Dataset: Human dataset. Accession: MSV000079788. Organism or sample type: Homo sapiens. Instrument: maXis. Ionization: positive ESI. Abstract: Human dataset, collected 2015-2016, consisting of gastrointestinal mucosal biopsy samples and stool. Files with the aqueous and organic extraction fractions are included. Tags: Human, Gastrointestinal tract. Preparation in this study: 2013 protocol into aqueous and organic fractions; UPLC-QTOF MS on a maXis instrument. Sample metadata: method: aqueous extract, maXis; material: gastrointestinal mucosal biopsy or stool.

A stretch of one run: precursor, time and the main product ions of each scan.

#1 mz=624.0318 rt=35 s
<moz>331.953 393.969 413.975 455.987 475.991 477.988 540.005 558.014 622.029 624.032</moz>
<h>2 3 2 2 3 4 11 4 100 2</h>

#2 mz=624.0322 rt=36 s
<moz>393.970 413.976 415.970 455.986 475.992 477.988 540.004 558.014 622.029 624.030</moz>
<h>3 2 2 3 3 5 12 4 100 2</h>

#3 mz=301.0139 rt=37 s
<moz>108.068 169.062 185.081 186.089 187.093 204.032 219.041 221.058 222.059 223.055</moz>
<h>24 10 51 100 13 11 12 61 11 17</h>

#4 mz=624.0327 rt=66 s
<moz>331.953 393.969 413.975 455.986 475.992 477.988 540.004 558.015 622.029 624.032</moz>
<h>2 3 2 3 3 4 11 4 100 2</h>

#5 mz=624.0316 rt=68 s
<moz>331.952 393.969 415.970 455.986 475.992 477.988 540.005 558.015 622.029 624.032</moz>
<h>2 3 2 3 3 5 11 4 100 2</h>

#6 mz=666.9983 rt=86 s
<moz>152.059 393.969 457.983 477.992 540.003 558.016 622.028 622.119 623.034 624.038</moz>
<h>2 2 2 4 11 4 100 5 16 4</h>

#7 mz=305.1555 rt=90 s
<moz>94.034 105.069 110.074 115.088 117.069 161.093 189.857 212.054 264.880 305.155</moz>
<h>13 11 12 11 13 11 12 12 12 100</h>

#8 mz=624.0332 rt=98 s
<moz>393.969 413.975 415.971 455.986 475.992 477.987 540.005 558.014 622.029 624.034</moz>
<h>3 2 2 3 3 6 14 4 100 3</h>

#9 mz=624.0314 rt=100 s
<moz>393.969 413.975 415.972 455.986 475.992 477.988 540.004 558.016 622.029 624.031</moz>
<h>4 3 2 3 3 5 13 4 100 2</h>

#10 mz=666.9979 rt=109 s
<moz>334.952 393.967 455.987 477.992 540.005 558.003 602.020 622.027 623.029 624.030</moz>
<h>3 4 3 5 12 4 4 100 17 4</h>

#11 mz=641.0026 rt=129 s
<moz>348.893 350.432 359.160 381.967 466.945 537.094 542.022 579.681 582.026 602.023</moz>
<h>40 44 48 48 41 44 41 40 54 100</h>

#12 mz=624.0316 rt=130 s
<moz>331.953 393.969 413.976 455.986 475.992 477.988 540.005 558.015 622.029 624.032</moz>
<h>2 4 2 4 3 5 12 4 100 3</h>

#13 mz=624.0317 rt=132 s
<moz>393.970 413.976 415.971 455.986 475.992 477.988 540.004 558.015 622.029 624.032</moz>
<h>4 2 2 3 3 5 13 5 100 2</h>

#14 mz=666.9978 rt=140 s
<moz>331.013 413.981 415.972 475.992 540.000 541.010 622.027 622.120 623.029 624.024</moz>
<h>3 4 4 3 10 4 100 7 18 7</h>

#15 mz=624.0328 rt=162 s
<moz>393.969 413.976 415.971 455.986 475.992 477.989 540.005 541.007 558.015 622.029</moz>
<h>4 2 2 3 3 6 13 2 5 100</h>

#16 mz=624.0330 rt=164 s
<moz>393.970 413.975 415.972 455.985 475.992 477.987 540.005 558.013 622.028 624.032</moz>
<h>4 3 2 3 4 6 14 5 100 2</h>

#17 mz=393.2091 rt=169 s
<moz>120.079 129.100 136.073 137.076 149.021 184.014 208.109 312.168 347.182 393.209</moz>
<h>9 11 4 4 5 6 4 6 5 100</h>

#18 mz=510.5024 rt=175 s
<moz>110.071 141.104 145.060 152.057 169.097 175.117 231.123 232.126 235.115 456.290</moz>
<h>100 28 41 51 38 28 80 32 29 43</h>

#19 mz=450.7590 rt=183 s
<moz>110.070 129.102 173.127 183.085 187.104 199.178 200.137 201.123 275.173 299.173</moz>
<h>24 100 33 23 29 43 30 27 38 24</h>

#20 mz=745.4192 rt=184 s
<moz>136.061 248.124 315.211 381.653 453.299 470.297 525.001 701.386 705.972 745.416</moz>
<h>9 13 8 8 8 8 8 8 11 100</h>

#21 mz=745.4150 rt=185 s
<moz>169.094 253.164 284.151 285.735 297.078 321.167 435.281 599.377 706.002 745.418</moz>
<h>8 13 9 8 9 9 8 9 8 100</h>

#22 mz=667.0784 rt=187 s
<moz>110.073 129.101 152.055 173.129 253.089 368.119 390.145 540.008 622.026 623.028</moz>
<h>7 23 6 9 7 6 6 6 100 13</h>

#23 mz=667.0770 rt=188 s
<moz>110.073 129.102 148.060 173.127 183.115 187.143 475.991 559.284 622.027 623.032</moz>
<h>9 50 10 17 7 11 7 10 100 18</h>

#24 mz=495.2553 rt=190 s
<moz>110.071 127.086 155.081 203.102 212.138 235.119 236.122 252.136 389.192 474.281</moz>
<h>30 44 26 100 36 32 16 12 17 13</h>

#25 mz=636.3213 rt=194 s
<moz>110.072 133.061 155.080 203.104 204.100 235.118 265.135 332.171 613.301 636.320</moz>
<h>21 21 28 100 18 20 16 17 17 22</h>

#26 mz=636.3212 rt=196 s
<moz>110.070 127.086 129.104 155.081 172.109 185.089 203.101 226.119 283.144 318.130</moz>
<h>10 20 13 15 12 15 100 18 20 11</h>

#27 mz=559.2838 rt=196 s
<moz>110.071 129.102 181.061 203.102 204.106 235.120 283.138 412.754 472.229 500.224</moz>
<h>46 49 21 100 26 50 23 27 43 48</h>

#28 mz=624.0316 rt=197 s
<moz>331.952 393.969 413.974 455.985 475.992 477.987 540.005 558.015 622.029 624.032</moz>
<h>2 3 2 2 2 4 11 4 100 2</h>

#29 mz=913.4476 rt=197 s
<moz>253.127 283.139 350.178 407.202 408.215 558.720 564.271 689.319 833.193 913.449</moz>
<h>19 15 36 28 18 13 12 12 12 100</h>

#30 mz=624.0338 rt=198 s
<moz>393.970 413.975 455.986 475.991 477.989 540.005 541.006 558.014 622.029 624.033</moz>
<h>3 2 3 3 5 14 2 5 100 2</h>
